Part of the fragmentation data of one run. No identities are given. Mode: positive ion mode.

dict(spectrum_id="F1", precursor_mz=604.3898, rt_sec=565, msms=[(140.9729, 54), (172.1147, 52), (184.8943, 50), (226.9513, 72), (262.9246, 57), (266.1713, 57), (279.1577, 54), (312.2979, 51), (319.2292, 66), (330.9192, 51), (334.1346, 54), (336.9252, 77), (371.2084, 54), (398.8940, 62), (456.8418, 59), (485.4925, 52), (487.8106, 57), (601.4117, 100)])

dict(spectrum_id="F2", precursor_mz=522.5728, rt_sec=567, msms=[(157.0904, 49), (158.9843, 50), (185.1295, 55), (211.2398, 44), (226.9533, 72), (227.9588, 50), (238.9075, 45), (252.8810, 100), (288.9225, 43), (337.2428, 42), (372.9184, 49), (388.9426, 48), (495.2431, 41), (499.7487, 51), (512.8513, 47), (520.2532, 48), (520.3613, 44), (520.5815, 64)])

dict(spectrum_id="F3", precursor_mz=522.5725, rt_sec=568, msms=[(133.1021, 34), (163.9101, 39), (214.1596, 42), (226.9592, 39), (234.0932, 43), (249.1445, 54), (270.3149, 100), (286.8289, 35), (320.8634, 65), (385.3493, 37), (388.8644, 42), (429.2826, 34), (473.8439, 42), (482.7971, 42), (489.2996, 85), (506.5250, 38), (520.3013, 37), (520.5798, 61)])

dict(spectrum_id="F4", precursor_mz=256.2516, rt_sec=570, msms=[(98.0961, 57), (115.9687, 74), (133.0745, 84), (137.0945, 63), (180.1014, 60), (193.1330, 66), (197.1139, 87), (209.1995, 63), (215.8922, 100), (231.0533, 79), (233.9073, 76), (234.0535, 60), (238.1911, 71), (238.9565, 78), (240.2720, 62), (254.1609, 66), (254.1927, 74), (254.2593, 60)])

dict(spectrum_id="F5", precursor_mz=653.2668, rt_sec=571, msms=[(145.0166, 34), (215.0192, 34), (226.9485, 80), (336.9205, 38), (362.9219, 34), (422.2456, 54), (449.2730, 43), (503.2481, 49), (518.8224, 39), (549.2852, 32), (566.2891, 39), (567.2936, 30), (569.7983, 29), (594.2745, 35), (607.2980, 34), (620.4084, 73), (620.9093, 100), (651.4101, 38)])

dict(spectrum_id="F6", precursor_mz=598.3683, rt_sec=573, msms=[(135.0977, 28), (158.9564, 27), (203.0647, 26), (239.1501, 30), (242.9246, 25), (273.1526, 30), (277.0145, 26), (282.8315, 28), (289.0945, 27), (373.9483, 25), (395.8898, 26), (430.9116, 89), (461.2476, 30), (464.3700, 52), (509.2061, 30), (573.4908, 26), (595.9269, 100), (596.4094, 33)])

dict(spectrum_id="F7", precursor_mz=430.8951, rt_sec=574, msms=[(158.9625, 13), (173.0983, 8), (226.9520, 100), (229.0926, 8), (252.8806, 8), (268.2966, 6), (320.8708, 7), (343.1263, 7), (362.9430, 7), (363.0189, 7), (363.2692, 7), (366.2948, 7), (367.1485, 6), (391.2942, 8), (401.3017, 10), (407.2520, 7), (428.2642, 7), (429.3177, 12)])

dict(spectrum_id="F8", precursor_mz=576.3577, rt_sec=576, msms=[(113.0742, 39), (226.9496, 63), (254.1478, 68), (285.2193, 42), (306.8952, 86), (346.7816, 51), (377.2033, 43), (408.8153, 45), (437.1644, 40), (442.8670, 72), (487.8379, 48), (496.6068, 50), (511.3322, 48), (565.4000, 43), (573.4337, 71), (573.5190, 43), (573.9105, 100), (574.3835, 51)])

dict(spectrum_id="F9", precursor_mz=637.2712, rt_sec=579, msms=[(158.9613, 42), (226.9523, 100), (278.2085, 17), (362.8635, 17), (362.9289, 76), (430.9131, 50), (472.2254, 22), (486.2004, 21), (498.8972, 31), (499.2188, 41), (545.8375, 19), (554.3561, 21), (559.2737, 69), (560.2734, 34), (619.2940, 44), (620.2902, 41), (635.4174, 19), (635.5211, 28)])

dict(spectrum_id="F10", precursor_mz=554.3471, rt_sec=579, msms=[(164.0170, 75), (225.1098, 86), (320.6827, 100), (336.2417, 81), (350.8820, 77), (430.9208, 79), (497.7746, 89), (525.3608, 93), (528.3438, 86), (535.3199, 75), (543.3945, 77), (543.8920, 88), (545.5771, 86), (551.3519, 77), (551.5898, 79), (551.8660, 91), (552.3945, 96), (552.6219, 84)])

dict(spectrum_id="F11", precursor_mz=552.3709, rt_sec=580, msms=[(147.9989, 31), (200.1768, 45), (214.1623, 32), (216.9205, 36), (226.9530, 27), (230.9278, 26), (270.9764, 26), (282.3165, 36), (311.2973, 33), (324.8158, 32), (350.3528, 33), (389.2420, 29), (417.8630, 26), (510.1096, 28), (543.8784, 28), (550.6266, 100)])

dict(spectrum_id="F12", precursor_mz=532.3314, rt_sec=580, msms=[(158.9637, 53), (210.1182, 42), (221.1377, 40), (226.9518, 93), (299.6722, 39), (305.1751, 57), (320.1868, 44), (362.9423, 43), (395.2239, 42), (409.1329, 39), (453.8016, 43), (460.7640, 43), (476.7754, 39), (510.9628, 43), (521.8778, 40), (529.8877, 66), (530.3160, 45), (530.3663, 100)])

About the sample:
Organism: Cyanobacteria
MS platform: maXis
Preparation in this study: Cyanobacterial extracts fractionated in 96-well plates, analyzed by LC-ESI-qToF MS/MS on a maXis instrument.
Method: LC-ESI-qToF MS/MS, maXis
Project: Cyanobacteria
